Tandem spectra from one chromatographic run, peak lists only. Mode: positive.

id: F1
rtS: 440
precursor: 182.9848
mz: [84.9603,113.9640,98.9848,143.9969,131.9743,102.9707,159.9714,141.9609,125.9879,127.0171,72.9386,123.0822,165.0942,59.0505]
y: [100.0,61.8,35.3,22.4,19.4,19.2,13.7,11.6,10.6,10.6,9.5,9.5,3.5,3.2]

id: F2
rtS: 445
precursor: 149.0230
mz: [123.9647,128.0195,64.9281,89.0604,100.0249,146.9807,105.9556,149.0254,105.0038,146.0300,86.9943,118.0365,82.0152,59.0506,124.9696,73.0661]
y: [100.0,29.2,20.8,19.5,13.5,7.2,6.8,6.7,6.5,6.2,5.1,4.5,3.4,3.3,3.2,3.0]

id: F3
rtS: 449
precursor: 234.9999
mz: [170.9578,152.9474,217.1110,101.0606,194.0981,155.0715,173.0833,211.1605,193.9764,59.0503]
y: [100.0,58.2,35.6,15.7,14.3,8.7,8.6,7.9,7.7,6.7]

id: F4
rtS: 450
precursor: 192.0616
mz: [128.0195,146.0300,129.0206,100.0250,110.0091,130.0169,151.0357,105.0038,86.9934,59.0501,82.0145,118.0353,147.0310]
y: [100.0,21.5,15.7,15.2,13.3,11.3,8.7,7.8,7.7,7.7,5.6,4.4,3.7]

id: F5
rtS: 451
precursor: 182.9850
mz: [84.9604,113.9641,98.9848,143.9969,102.9709,131.9744,159.9693,127.0171,125.9878,72.9385,141.9598,123.0819,165.0925,125.0612,155.0481,56.9436]
y: [100.0,48.2,30.3,21.7,20.0,19.0,15.7,11.8,9.5,9.0,6.2,4.4,4.0,3.3,3.1,3.0]

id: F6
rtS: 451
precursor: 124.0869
mz: [124.0871,122.0967,88.0246,79.0193,56.9660,106.0669,84.9610,83.0615]
y: [100.0,84.1,12.9,12.1,5.9,5.3,4.4,3.8]

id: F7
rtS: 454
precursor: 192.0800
mz: [128.0194,192.0808,146.0298,100.0248,129.0205,130.0167,110.0089,105.0037,151.0354,59.0500,86.9932,82.0145,118.0351,68.9829,147.0310]
y: [100.0,31.9,21.7,16.3,15.7,12.7,12.3,8.8,8.2,7.7,7.3,5.5,4.2,3.2,3.2]

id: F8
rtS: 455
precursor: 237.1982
mz: [194.0965,192.0808,195.1000,193.0863]
y: [100.0,19.1,17.1,4.4]

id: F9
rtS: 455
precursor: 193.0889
mz: [128.0195,193.0871,130.0185,146.0298,100.0250,129.0219,110.0103,86.9942,59.0505,82.0152,68.9834,112.0072,151.0364,148.0278,147.0322,105.0042]
y: [100.0,27.3,24.4,22.1,19.2,19.1,16.7,9.6,9.3,8.5,6.8,6.5,5.5,4.7,3.8,3.1]

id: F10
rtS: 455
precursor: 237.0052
mz: [194.0965,192.0807,195.0998,193.0861]
y: [100.0,18.0,17.1,5.1]

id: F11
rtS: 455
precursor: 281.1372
mz: [237.1021,194.0964,238.1055,192.0807,195.1004,237.0796,237.0690]
y: [100.0,56.2,14.4,8.5,5.4,5.0,3.8]

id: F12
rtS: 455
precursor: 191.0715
mz: [128.0194,146.0298,100.0248,110.0090,129.0205,151.0353,86.9933,105.0036,82.0144,118.0351,165.0700,191.0732]
y: [100.0,20.3,16.3,13.9,9.5,7.3,6.6,6.5,5.1,4.3,3.6,3.4]

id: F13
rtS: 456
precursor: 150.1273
mz: [128.0194,150.1278,89.0603,100.0249,146.0318,105.0038,118.0353,86.9943,82.0153,110.0090,129.0226,134.0619,68.9836,92.1167]
y: [100.0,92.5,49.9,36.6,23.1,21.2,16.8,16.0,11.2,9.5,6.7,5.6,5.5,4.9]

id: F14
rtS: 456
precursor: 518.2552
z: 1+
mz: [237.1021,194.0995,238.1099,466.3362,195.1024]
y: [100.0,23.5,20.2,3.3,3.3]

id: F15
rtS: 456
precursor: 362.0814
mz: [321.0544,339.0645,84.9604,322.0590,311.0756,90.9782,293.0638,56.9661,268.0686,340.0721,158.9655,294.0687,312.0785]
y: [100.0,47.2,28.3,25.0,18.1,18.0,15.8,12.1,10.1,6.1,6.0,3.6,3.4]

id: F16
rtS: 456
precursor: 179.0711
mz: [56.9657,97.9919,116.0023,59.0505,113.9650]
y: [100.0,43.3,28.5,3.3,3.2]

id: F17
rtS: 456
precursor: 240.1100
mz: [195.0999,238.1055,193.0843,196.1033,194.0972]
y: [100.0,59.8,18.9,17.4,13.1]

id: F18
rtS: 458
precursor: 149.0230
mz: [123.9646,128.0195,64.9281,89.0603,100.0248,149.0234,146.0318,105.0037,146.9807,124.9695,118.0367,105.9555,73.0662,86.9940,59.0504]
y: [100.0,34.7,21.6,17.8,14.0,8.6,7.1,7.1,6.0,4.2,4.0,4.0,3.6,3.6,3.2]

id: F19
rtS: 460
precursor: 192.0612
mz: [128.0195,146.0299,100.0249,129.0205,110.0091,130.0185,151.0355,86.9943,105.0038,59.0501,82.0144,118.0352,147.0332]
y: [100.0,21.1,15.3,15.1,11.7,11.3,8.7,7.3,7.1,6.0,5.5,5.4,3.5]

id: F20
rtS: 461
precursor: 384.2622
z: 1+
mz: [189.1468,382.2568,188.1434,105.0703,106.0736,190.1502,134.0965,261.1678,162.0914,163.0948,135.1000,384.2628,146.0964]
y: [100.0,95.7,84.2,64.5,36.4,15.2,7.4,7.3,7.2,6.6,4.9,4.6,3.4]

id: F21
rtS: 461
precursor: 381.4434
mz: [188.1435,105.0703,189.1469,260.1646,134.0965,162.0914]
y: [100.0,38.1,15.3,6.5,6.1,5.3]

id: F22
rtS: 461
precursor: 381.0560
mz: [188.1434,105.0703,189.1468,134.0965,162.0914,260.1648,106.0737]
y: [100.0,34.7,13.3,6.9,6.4,6.0,3.3]

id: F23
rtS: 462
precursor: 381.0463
mz: [188.1435,105.0704,189.1470,134.0966,260.1644,162.0913]
y: [100.0,36.6,13.5,6.2,5.7,5.3]

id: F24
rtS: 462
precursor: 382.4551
mz: [188.1434,105.0703,189.1468,134.0965,162.0913,260.1646,106.0738]
y: [100.0,40.8,18.2,6.9,6.5,5.9,3.7]

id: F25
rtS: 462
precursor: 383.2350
mz: [188.1434,381.2538,105.0703,189.1468,134.0982,260.1648,106.0736,162.0914,146.0981]
y: [100.0,63.0,40.1,30.3,7.0,6.3,5.8,5.4,3.2]

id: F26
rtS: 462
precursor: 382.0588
mz: [188.1435,105.0704,189.1468,134.0965,162.0915,260.1650,106.0738]
y: [100.0,36.9,18.4,5.9,5.2,5.1,3.7]

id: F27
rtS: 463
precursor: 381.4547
mz: [188.1435,105.0704,189.1469,260.1645,134.0966,162.0915,106.0736]
y: [100.0,39.5,15.4,6.4,6.3,5.0,3.8]

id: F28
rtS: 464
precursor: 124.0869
mz: [124.0871,122.0967,88.0238,79.0186,84.9611,106.0669,56.9660,92.1174]
y: [100.0,81.7,16.9,14.2,7.0,4.1,2.6,2.5]

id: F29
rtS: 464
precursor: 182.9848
mz: [84.9603,113.9640,143.9986,98.9847,131.9742,102.9709,159.9694,125.9880,141.9585,127.0169,72.9385,95.0867,120.9820,90.9488,56.9660,165.0928]
y: [100.0,52.0,20.9,19.1,18.3,18.0,16.7,14.3,14.3,7.9,7.5,7.3,4.3,4.0,3.8,3.3]

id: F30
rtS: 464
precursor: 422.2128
mz: [420.2130,422.2126,92.1165,221.0685,217.9649]
y: [100.0,31.2,8.9,4.1,4.1]

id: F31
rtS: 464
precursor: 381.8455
mz: [188.1434,105.0703,189.1468,260.1646,162.0912,134.0965,106.0735]
y: [100.0,43.7,19.0,6.9,6.7,6.1,3.4]

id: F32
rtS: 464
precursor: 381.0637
mz: [188.1435,105.0704,189.1469,134.0967,162.0913,260.1653]
y: [100.0,35.6,15.1,6.9,6.0,5.9]

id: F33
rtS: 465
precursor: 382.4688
mz: [188.1434,105.0703,189.1469,260.1653,134.0965,162.0912,106.0734]
y: [100.0,37.1,19.1,7.2,5.8,5.4,4.3]

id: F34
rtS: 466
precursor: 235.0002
mz: [194.0966,192.0814,170.9582,152.9491,101.0614,217.1102]
y: [100.0,17.2,14.6,8.8,7.8,6.3]

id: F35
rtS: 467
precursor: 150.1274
mz: [150.1278,128.0195,89.0603,100.0249,146.0299,105.0038,118.0353,86.9934,129.0221,82.0153,110.0105,134.0618,68.9835,123.0151,148.1134,135.1053,73.0659,59.0503]
y: [100.0,77.1,58.5,33.1,20.8,18.2,14.6,11.3,9.0,7.1,6.5,6.5,5.6,4.5,3.3,2.6,2.5,2.5]

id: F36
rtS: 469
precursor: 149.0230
mz: [123.9645,128.0194,64.9281,89.0603,100.0248,146.9803,105.0037,149.0237,146.0299,105.9553,86.9943,124.9692,118.0366,82.0151,147.0934]
y: [100.0,35.5,24.5,14.6,14.5,9.2,8.3,7.8,7.0,5.9,5.7,5.3,4.7,3.3,3.2]

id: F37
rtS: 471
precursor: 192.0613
mz: [128.0195,146.0299,100.0249,129.0222,110.0104,130.0186,151.0355,105.0039,86.9943,59.0500,82.0144,118.0352,147.0332]
y: [100.0,20.5,16.3,15.3,12.8,12.3,8.0,7.1,6.9,6.8,5.4,4.8,3.7]

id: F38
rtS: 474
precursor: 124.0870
mz: [124.0871,122.0967,88.0238,79.0185,56.9660,84.9610]
y: [100.0,76.9,9.2,7.9,3.6,3.6]

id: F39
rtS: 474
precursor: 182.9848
mz: [84.9604,113.9654,98.9857,102.9709,143.9967,131.9743,127.0174,159.9716,125.9879,141.9600,123.0819,72.9385,120.9815,165.0928,121.1024]
y: [100.0,47.3,32.1,21.1,18.3,14.8,12.1,10.7,10.4,4.8,4.5,3.5,3.4,3.2,3.1]

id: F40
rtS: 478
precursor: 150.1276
mz: [150.1278,128.0195,89.0603,100.0249,146.0319,105.0038,86.9934,118.0352,134.0603,129.0223,82.0146,148.1141,68.9836,110.0104,123.0151,73.0661]
y: [100.0,86.2,64.7,35.4,22.8,17.7,14.0,12.5,11.7,9.4,8.7,6.2,5.8,5.4,4.6,2.7]

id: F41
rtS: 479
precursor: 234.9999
mz: [194.0967,170.9577,152.9475,192.0837,101.0613,217.1105,173.0826,172.9795,193.9753,155.0718,213.9436,111.0451,94.9950,191.0245]
y: [100.0,39.1,24.7,16.5,14.7,11.8,4.3,3.7,3.7,3.6,3.2,3.1,3.1,3.0]

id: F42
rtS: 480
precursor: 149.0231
mz: [123.9646,128.0195,64.9281,89.0603,100.0250,146.0299,146.9806,149.0234,105.0038,110.0105,124.9694,105.9555,118.0364,73.0662,86.9942,82.0151]
y: [100.0,30.5,23.4,17.8,12.3,7.8,7.7,7.6,7.5,4.7,4.6,4.1,4.0,3.5,3.3,3.1]

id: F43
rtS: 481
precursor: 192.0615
mz: [128.0194,146.0298,129.0222,100.0248,130.0185,110.0103,151.0354,105.0037,59.0500,86.9943,118.0352,82.0153,147.0330,68.9837]
y: [100.0,23.0,16.1,14.8,11.8,11.7,9.7,7.6,7.0,7.0,5.3,5.0,4.1,3.1]

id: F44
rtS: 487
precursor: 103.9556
mz: [102.1282,64.0166,74.0978,58.0664]
y: [100.0,25.3,9.2,5.5]

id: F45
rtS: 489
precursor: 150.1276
mz: [150.1277,128.0194,89.0603,100.0248,105.0037,146.0298,86.9943,134.0603,118.0365,82.0147,110.0103,129.0206,68.9836,123.0155,148.1139]
y: [100.0,74.9,60.4,31.8,18.0,15.7,11.6,11.5,10.8,9.2,8.6,8.6,5.0,4.4,4.0]

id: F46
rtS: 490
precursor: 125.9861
mz: [124.0872,124.0779,84.9612,81.0713,124.0407]
y: [100.0,15.8,12.2,9.6,3.3]

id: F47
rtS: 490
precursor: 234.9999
mz: [194.0970,170.9581,152.9495,101.0615,192.0836,217.1108,155.0727,143.8393]
y: [100.0,55.2,33.3,21.3,19.4,18.6,5.3,4.1]

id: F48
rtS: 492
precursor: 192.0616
mz: [128.0194,146.0298,100.0248,129.0221,110.0103,130.0185,151.0353,86.9943,105.0037,59.0500,82.0144,118.0352,147.0329]
y: [100.0,20.6,16.1,15.4,12.3,10.9,8.5,7.0,6.9,6.8,5.8,5.2,4.4]

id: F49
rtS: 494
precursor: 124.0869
mz: [124.0871,122.0968,88.0238,79.0185,56.9661]
y: [100.0,87.5,16.1,14.3,5.6]

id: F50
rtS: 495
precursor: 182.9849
mz: [84.9603,113.9640,98.9847,143.9967,102.9718,131.9759,127.0171,125.9879,141.9605,123.0821,159.9706,90.9489,95.0867,155.0480,137.0977,93.0710,60.9587]
y: [100.0,42.0,34.6,20.8,17.0,15.5,12.6,10.5,9.0,8.9,5.2,5.1,4.5,3.5,3.5,3.4,3.1]

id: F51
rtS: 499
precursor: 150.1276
mz: [150.1278,128.0194,89.0603,100.0249,105.0038,146.0299,134.0604,86.9943,118.0354,110.0102,129.0221,82.0153,68.9836,148.1138,101.0266,123.0151,134.0978]
y: [100.0,72.4,53.9,26.1,16.1,16.0,11.4,10.9,10.1,7.1,6.5,6.1,5.4,5.4,4.0,3.8,2.2]

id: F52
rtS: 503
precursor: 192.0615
mz: [128.0195,146.0299,129.0205,100.0249,110.0090,130.0168,151.0355,59.0501,105.0037,86.9943,82.0144,118.0353,147.0313]
y: [100.0,22.6,16.8,15.2,12.6,10.9,8.4,8.3,7.4,7.1,5.8,4.5,3.2]

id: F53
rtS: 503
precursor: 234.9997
mz: [194.0963,170.9581,152.9472,101.0613,192.0827,217.1083,161.0567,107.9879,229.9441,172.9792,187.0506,95.0431,56.0449,53.8958]
y: [100.0,63.7,45.4,27.4,10.9,10.1,5.0,4.9,4.9,4.8,4.8,4.5,4.4,4.3]

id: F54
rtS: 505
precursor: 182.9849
mz: [84.9604,113.9640,98.9847,143.9971,102.9719,131.9760,127.0170,123.0814,125.9875,159.9707,92.1186,141.9600,120.9821,72.9386,56.9660,125.0616,165.0932,60.9588,121.1025]
y: [100.0,45.2,34.8,20.2,16.4,15.1,12.0,7.8,5.6,5.3,4.8,4.7,4.7,4.1,3.8,3.7,3.5,3.1,3.0]

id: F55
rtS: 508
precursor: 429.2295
mz: [429.2305,260.1649,176.1072,162.0937,148.1121,90.9773,219.1528,105.0704,289.1970,226.9550,158.9654,200.1447,246.1509,261.1693,164.1298,220.1568,145.9094,70.0501,177.1132]
y: [100.0,82.7,65.4,59.4,43.5,43.0,42.3,42.3,25.5,21.5,9.5,8.7,8.3,7.0,6.3,4.9,4.7,4.4,4.4]

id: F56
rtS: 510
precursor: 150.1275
mz: [150.1277,128.0193,89.0612,100.0248,146.0299,105.0049,118.0364,86.9942,110.0091,82.0153,134.0619,129.0220,101.0265,87.0454,135.1050,68.9833]
y: [100.0,74.4,50.3,31.9,17.1,16.5,11.5,10.2,7.9,7.7,6.8,6.8,2.5,2.5,2.4,2.3]

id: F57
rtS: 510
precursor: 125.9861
mz: [124.0871,124.0779,84.9611,81.0712]
y: [100.0,13.4,11.2,4.6]

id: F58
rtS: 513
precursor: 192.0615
mz: [128.0195,146.0299,129.0222,100.0249,110.0104,130.0186,151.0354,105.0037,86.9943,59.0501,82.0145,118.0352,147.0332]
y: [100.0,23.7,16.8,16.2,13.6,11.2,10.4,7.5,7.1,6.9,6.4,5.2,3.3]

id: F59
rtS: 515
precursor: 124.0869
mz: [124.0872,122.0967,88.0247,79.0185,56.9660,106.0669]
y: [100.0,92.2,21.7,19.5,6.2,5.3]

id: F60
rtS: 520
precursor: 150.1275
mz: [150.1279,128.0195,89.0604,100.0249,146.0319,105.0049,118.0352,86.9943,82.0146,110.0093,134.0602,129.0221,68.9837,148.1142,73.0661,101.0265,135.1055]
y: [100.0,66.5,51.6,33.7,21.6,15.0,12.5,11.9,9.4,9.0,8.6,7.3,6.3,5.2,2.4,2.3,2.0]

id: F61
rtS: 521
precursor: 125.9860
mz: [124.0872,124.0779,84.9611,81.0713,106.0664,124.0406,83.0617]
y: [100.0,15.2,14.2,5.6,4.1,3.9,3.5]

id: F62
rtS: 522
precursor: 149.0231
mz: [123.9646,128.0196,64.9281,100.0249,89.0603,146.0301,105.0039,146.9808,105.9543,149.0253,86.9943,124.9693,82.0154,147.0936,118.0367]
y: [100.0,28.7,24.4,13.4,11.7,7.8,7.3,6.7,6.4,4.9,4.9,4.5,4.5,3.7,3.6]

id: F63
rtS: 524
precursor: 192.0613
mz: [128.0194,146.0298,100.0248,129.0204,110.0090,130.0184,151.0354,59.0500,105.0037,86.9942,82.0152,118.0353,147.0311,148.0293]
y: [100.0,23.5,15.7,15.5,12.6,11.8,9.9,7.8,7.6,6.9,5.9,5.0,3.8,3.2]

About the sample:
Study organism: Law enforcement seizures, Powder
Extract: methanol
Material: seized new psychoactive substance powder dissolved in methanol
Study: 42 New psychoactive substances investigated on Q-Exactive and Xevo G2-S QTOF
